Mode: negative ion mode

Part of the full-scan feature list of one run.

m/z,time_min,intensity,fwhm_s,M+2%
515.158,1.92,3.6e2,3,-
772.077,1.92,5.2e1,4,-
763.212,1.94,2.8e3,4,-
893.097,1.94,4.4e1,5,-
887.101,1.94,4.2e1,4,-
122.969,1.94,4.1e1,22,-
341.112,1.94,2.7e1,4,-
451.061,1.97,1.7e3,4,-
647.202,1.97,5.4e2,6,-
386.056,1.97,4.2e2,4,-
453.058,1.97,3.8e2,4,-
571.938,1.97,6.7e1,4,-
703.119,1.97,3.6e1,5,-
1007.265,1.99,8.2e1,9,-
483.117,2.01,6.5e1,9,-
130.088,2.01,5.5e1,7,-
779.240,2.01,4.3e1,5,-
568.081,2.02,9.6e2,4,-
570.081,2.02,2.2e2,4,-
765.229,2.02,6.0e1,6,-
685.179,2.04,2.2e2,7,-
161.895,2.04,2.8e1,8,-
645.187,2.06,1.5e3,4,-
248.940,2.06,3.0e1,10,-
250.943,2.11,3.4e1,59,-
135.044,2.19,1.2e2,3,-
663.051,2.19,2.9e1,7,-
777.232,2.24,1.5e2,4,-
325.107,2.26,8.1e1,8,-
161.892,2.26,4.2e1,27,-
156.893,2.26,3.8e1,11,-
643.121,2.26,2.8e1,7,-
536.108,2.28,1.3e2,4,-
164.895,2.30,3.9e1,36,-
248.936,2.30,2.7e1,13,-
284.126,2.31,1.4e2,4,-
137.022,2.33,4.0e2,3,-
611.142,2.33,4.6e1,13,-
464.066,2.36,2.6e3,6,-
158.892,2.43,3.4e1,52,-
